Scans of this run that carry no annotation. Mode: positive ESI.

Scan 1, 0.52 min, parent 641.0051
++++, over 70% at m/z 602.022.
+++, 30 to 70% at m/z 191.041 232.990 245.907 286.882 296.881 383.840 431.751 519.989.
++, 10 to 30% at m/z 135.118 341.821 360.722 603.022 622.035 637.957.

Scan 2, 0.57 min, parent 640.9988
++++, over 70% at m/z 640.999.
++, 10 to 30% at m/z 132.984 310.985 438.985 455.141 472.438 481.976 497.771 538.003 542.007 542.987 562.011 580.911 602.019 602.995 604.041 615.012 637.018.

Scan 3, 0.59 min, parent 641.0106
++++, over 70% at m/z 641.005.
+++, 30 to 70% at m/z 268.924 441.102 602.028.
++, 10 to 30% at m/z 80.945 183.954 227.934 228.978 246.924 271.914 296.937 358.894 373.952 439.940 457.988 479.985 520.162 582.019 599.998 607.097 638.968.

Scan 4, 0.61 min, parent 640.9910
++++, over 70% at m/z 602.029.
+++, 30 to 70% at m/z 143.998 235.016 269.935 300.899 312.240 343.940 363.828 439.887 495.984 498.126 518.010 520.014 539.187 581.827 582.020 610.571 622.022 639.397.
++, 10 to 30% at m/z 439.963 526.872 550.826 616.808.

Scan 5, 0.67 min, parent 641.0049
++++, over 70% at m/z 641.005.
+++, 30 to 70% at m/z 196.917 254.880 366.163 511.406 537.996 582.018 599.975 602.022 620.176.
++, 10 to 30% at m/z 455.992 459.980 591.195 592.798 598.972 615.975 622.009.

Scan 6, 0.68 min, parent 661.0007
++++, over 70% at m/z 464.955 641.004 660.992.
+++, 30 to 70% at m/z 184.963 259.061 274.927 281.872 331.949 336.876 339.150 439.201 461.775 539.018 561.367 582.024 595.081 599.917 601.623 602.017 615.298 659.199.

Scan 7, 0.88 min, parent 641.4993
++++, over 70% at m/z 641.503.
+++, 30 to 70% at m/z 194.034 233.987 372.007 389.227 515.915 540.009 602.027 622.681.
++, 10 to 30% at m/z 232.983 288.898 288.932 292.791 338.919 338.964 359.235 359.974 390.909 400.964 477.980 517.063 518.004 539.711 540.813 580.820 595.679 599.981 603.016.

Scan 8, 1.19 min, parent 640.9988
++++, over 70% at m/z 602.024 640.997.
+++, 30 to 70% at m/z 186.999 261.948 368.950 415.969 535.241 556.381 582.006 594.076.
++, 10 to 30% at m/z 254.921 285.953 305.928 323.008 446.827 466.721 481.900 563.007 573.719 588.766 601.717 637.961.

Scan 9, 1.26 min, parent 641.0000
++++, over 70% at m/z 519.579 582.018 602.029.
+++, 30 to 70% at m/z 168.002 208.964 232.923 250.035 262.899 339.325 352.943 370.837 387.072 400.982 405.858 412.848 421.735 455.993 456.982 460.099 472.145 474.961 496.976 512.979 516.374 522.750 536.745 540.001 548.095 565.737 581.857 618.967 623.833 634.192.

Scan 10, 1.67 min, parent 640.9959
++++, over 70% at m/z 602.025 641.000.
++, 10 to 30% at m/z 204.977 214.932 228.987 250.974 350.869 353.981 481.000 482.946 489.085 489.119 495.929 498.007 510.950 518.006 538.002 542.009 563.014 570.622 575.721 579.943 613.654 623.082.

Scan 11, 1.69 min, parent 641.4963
++++, over 70% at m/z 602.017.
+++, 30 to 70% at m/z 219.907 305.244 309.993 331.853 385.240 541.967 607.969 641.503.
++, 10 to 30% at m/z 186.015 272.788 384.787 460.753 470.767 494.851 518.006 520.014 539.975 540.026 564.936 600.725 603.030 637.973.

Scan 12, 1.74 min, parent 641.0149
++++, over 70% at m/z 602.019 637.994.
+++, 30 to 70% at m/z 128.053 198.909 206.970 240.944 251.954 337.946 377.711 387.238 419.821 455.987 513.934 517.986 565.153 579.518 581.990 607.448 611.729 613.460 616.022 625.878.
++, 10 to 30% at m/z 245.937 519.995 559.770 622.035 638.680.

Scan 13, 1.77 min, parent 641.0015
++++, over 70% at m/z 602.016.
+++, 30 to 70% at m/z 339.123 538.014 626.865.
++, 10 to 30% at m/z 118.990 140.993 213.960 218.973 244.090 270.935 272.927 331.958 340.832 416.980 417.034 443.053 454.019 479.970 507.865 517.327 517.995 518.963 547.093 583.000 597.935 641.008.

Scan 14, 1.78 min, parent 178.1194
++++, over 70% at m/z 119.050.
+++, 30 to 70% at m/z 135.942.
++, 10 to 30% at m/z 167.987.

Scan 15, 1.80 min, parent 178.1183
++++, over 70% at m/z 178.121.
++, 10 to 30% at m/z 91.053 119.049.
+, up to 10% at m/z 116.006 122.018 131.929.

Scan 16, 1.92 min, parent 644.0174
++++, over 70% at m/z 644.011.
++, 10 to 30% at m/z 602.023 641.007.
+, up to 10% at m/z 247.936 252.939 269.999 273.956 292.944 311.947 313.944 325.961 331.213 350.945 367.820 376.897 412.966 414.959 421.970 455.078 457.021 518.009 522.012 537.455 543.014 552.259 553.024 563.769 582.047 587.882 589.274 602.950 603.026 604.002 605.026 613.055 641.515.

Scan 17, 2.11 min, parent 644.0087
++++, over 70% at m/z 644.012.
++, 10 to 30% at m/z 641.006.
+, up to 10% at m/z 251.004 331.959 338.213 338.877 339.922 341.020 358.884 373.984 415.753 436.972 451.985 488.068 493.006 517.994 540.000 562.019 588.971 598.944 602.025 603.027 619.907 624.706 625.024 641.501.

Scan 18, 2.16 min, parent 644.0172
++++, over 70% at m/z 644.013.
++, 10 to 30% at m/z 640.998.
+, up to 10% at m/z 102.041 123.015 185.947 247.934 258.761 273.960 288.931 288.961 311.947 332.963 397.384 399.399 415.972 423.947 436.986 439.989 456.997 473.041 476.003 477.995 528.908 542.015 563.799 572.811 582.023 595.858 602.031 603.045 617.972 620.897 622.335 637.977 641.459 641.505.

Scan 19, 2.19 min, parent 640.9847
++++, over 70% at m/z 602.022.
+++, 30 to 70% at m/z 270.043 456.000 562.017.
++, 10 to 30% at m/z 229.921 253.012 274.890 316.927 325.041 332.944 346.122 354.842 395.857 402.273 434.857 460.699 460.977 469.778 477.996 486.965 497.993 498.780 502.022 503.739 505.844 522.062 539.990 541.994 571.704 582.018 587.058 599.798 600.963 613.180 618.982 622.020.

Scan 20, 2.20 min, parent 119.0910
++++, over 70% at m/z 119.088.
+++, 30 to 70% at m/z 96.998.
++, 10 to 30% at m/z 108.911 114.974.

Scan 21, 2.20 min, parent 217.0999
++++, over 70% at m/z 217.103.
++, 10 to 30% at m/z 202.970.
+, up to 10% at m/z 133.929 162.944 164.911 169.000 190.956.

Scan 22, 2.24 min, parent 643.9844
++++, over 70% at m/z 641.000 641.503.
+++, 30 to 70% at m/z 434.913 447.901 541.994 585.721 601.995 602.025 603.022 604.031.
++, 10 to 30% at m/z 159.003 280.738 288.899 385.730 432.796 477.987 479.029 494.968 504.491 518.002 598.917 600.916 602.705 637.977.

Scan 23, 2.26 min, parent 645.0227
++++, over 70% at m/z 225.274 645.020.
+++, 30 to 70% at m/z 252.992 259.059 266.862 352.874 353.123 360.867 367.703 479.995 507.016 525.803 641.505 643.012.
++, 10 to 30% at m/z 268.900 298.008 414.769 435.959 438.809 506.231 553.982 628.760.

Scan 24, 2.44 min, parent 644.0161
++++, over 70% at m/z 644.015.
++, 10 to 30% at m/z 602.027 641.008 641.505.
+, up to 10% at m/z 125.031 207.956 209.947 228.974 272.940 282.893 320.860 330.998 352.939 369.913 373.975 375.924 395.961 405.253 414.874 460.987 465.829 483.147 497.041 513.674 518.017 519.097 540.907 549.907 562.008 566.884 581.860 582.023 614.040 619.969 641.910 642.508.

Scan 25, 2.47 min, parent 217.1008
++++, over 70% at m/z 217.103.
++, 10 to 30% at m/z 147.003 192.952 200.132.
+, up to 10% at m/z 80.945 133.927 149.010 151.975 194.947 201.942 212.950.

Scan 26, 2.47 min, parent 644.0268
++++, over 70% at m/z 602.017 641.001.
+++, 30 to 70% at m/z 582.008 641.509.
++, 10 to 30% at m/z 149.129 191.956 218.957 263.952 270.002 285.001 288.929 303.923 331.959 374.011 433.887 469.806 517.003 542.013 544.843 573.037 603.033 637.986 640.914 642.002.

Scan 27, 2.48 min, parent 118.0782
++++, over 70% at m/z 95.033.

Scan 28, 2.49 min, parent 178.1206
++++, over 70% at m/z 178.125.
++, 10 to 30% at m/z 103.030 119.050.
+, up to 10% at m/z 91.055 105.034 120.050 126.973 131.929 132.001.

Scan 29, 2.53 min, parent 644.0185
++++, over 70% at m/z 644.010.
+++, 30 to 70% at m/z 641.007.
++, 10 to 30% at m/z 518.004 602.018 641.511.
+, up to 10% at m/z 105.985 164.016 191.013 262.913 265.953 271.055 306.987 307.376 307.994 312.817 389.128 394.999 397.802 433.148 460.999 495.990 521.999 529.101 532.747 543.006 543.876 551.959 555.847 600.970 601.468 603.020 611.919 641.965.

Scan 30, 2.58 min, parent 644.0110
++++, over 70% at m/z 644.012.
++, 10 to 30% at m/z 602.014 641.003 641.501.
+, up to 10% at m/z 173.077 190.925 227.056 272.944 290.925 316.084 317.204 371.973 397.859 408.770 444.783 455.979 458.985 479.168 507.093 518.013 520.015 532.891 533.981 540.008 550.339 553.926 558.008 567.723 570.885 573.809 577.961 579.961 589.823 593.715 603.028 640.753.

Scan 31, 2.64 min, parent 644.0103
++++, over 70% at m/z 644.012.
+++, 30 to 70% at m/z 641.000.
++, 10 to 30% at m/z 641.499.
+, up to 10% at m/z 254.930 262.842 265.939 279.999 286.938 311.006 352.008 393.967 429.158 447.722 479.997 481.883 495.002 526.847 539.997 543.969 552.610 600.214 601.964 602.008 603.015 604.038 604.251 627.180 635.115 642.220.

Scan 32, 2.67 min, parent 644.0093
++++, over 70% at m/z 644.007.
++, 10 to 30% at m/z 640.992.
+, up to 10% at m/z 90.975 149.948 160.923 164.932 168.937 208.966 253.853 268.991 336.945 423.910 426.702 427.184 430.969 431.801 434.003 438.009 447.059 518.012 520.843 542.009 561.737 569.159 581.675 581.997 583.118 583.955 598.977 601.995 602.033 613.439 622.027 632.626 636.966 641.998.

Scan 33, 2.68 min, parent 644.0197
++++, over 70% at m/z 308.993 602.029.
+++, 30 to 70% at m/z 168.000 259.720 268.985 337.975 396.194 503.837 513.484 603.048 607.100 641.999.
++, 10 to 30% at m/z 291.988 295.009 332.081 415.972 423.848 454.756 456.990 481.984 485.944 507.180 558.408 561.724 576.882 580.785 582.018 593.794 601.094 601.986 622.039 623.939 640.969 641.023 641.555 642.122.

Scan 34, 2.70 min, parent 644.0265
++++, over 70% at m/z 641.006.
+++, 30 to 70% at m/z 602.018.
++, 10 to 30% at m/z 158.968 227.974 247.932 248.925 252.163 254.979 268.009 268.930 276.132 312.997 351.769 360.825 366.732 371.963 395.947 447.955 455.999 468.962 476.116 476.856 482.672 517.999 519.973 521.978 542.004 543.006 562.012 582.015 588.820 597.361 598.403 604.018 605.854 608.013.

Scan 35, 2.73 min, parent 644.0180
++++, over 70% at m/z 644.011.
++, 10 to 30% at m/z 641.005.
+, up to 10% at m/z 136.979 150.010 204.982 229.065 268.892 302.960 320.168 341.019 373.761 379.889 403.008 417.779 418.833 454.388 455.300 489.796 490.991 502.774 517.988 520.976 532.720 538.007 568.414 577.289 580.950 601.163 602.029 603.029 604.049 604.952 622.028 641.498 641.848 642.305.

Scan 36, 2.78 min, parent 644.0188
++++, over 70% at m/z 602.028 641.011.
+++, 30 to 70% at m/z 214.054 592.776 641.581.
++, 10 to 30% at m/z 138.910 164.960 211.027 221.143 269.138 277.903 336.964 348.896 350.900 363.004 364.141 422.910 462.735 473.120 477.985 512.878 522.200 556.704 561.974 574.112 580.943 582.038 617.973 641.505.

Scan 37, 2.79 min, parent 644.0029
++++, over 70% at m/z 644.009.
++, 10 to 30% at m/z 602.012 641.012.
+, up to 10% at m/z 208.970 228.975 248.913 257.103 267.027 327.961 331.954 350.997 391.189 432.428 433.991 450.884 459.940 477.983 505.750 508.939 521.923 528.733 528.986 531.029 540.005 553.820 562.054 566.435 581.992 588.849 601.954 619.781 631.405 641.244 641.507.

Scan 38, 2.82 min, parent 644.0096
++++, over 70% at m/z 644.007.
++, 10 to 30% at m/z 641.008.
+, up to 10% at m/z 140.000 183.954 208.968 221.929 266.989 296.848 301.146 318.999 331.952 331.979 333.940 349.079 350.923 363.068 366.007 369.907 386.061 442.528 474.801 497.986 501.999 506.834 507.051 540.883 543.065 549.733 549.902 578.844 582.012 602.022 603.039 638.686 641.479 641.511.

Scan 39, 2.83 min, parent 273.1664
++++, over 70% at m/z 273.167.
++, 10 to 30% at m/z 111.083 152.992.
+, up to 10% at m/z 102.972 113.064 125.057 143.013 163.068 189.117 190.077 206.084 230.242 254.199.

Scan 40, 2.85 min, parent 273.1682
++++, over 70% at m/z 273.165.
++, 10 to 30% at m/z 238.029.
+, up to 10% at m/z 155.105 219.138 231.081 254.243 259.943 271.134.

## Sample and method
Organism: Homo sapiens
MS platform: maXis impact HD
Material: stool (fecal swab)
Extract: 90% ethanol-water
Method: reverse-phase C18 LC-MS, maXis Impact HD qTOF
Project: American Gut Phase 1 - Metabolomics
Repository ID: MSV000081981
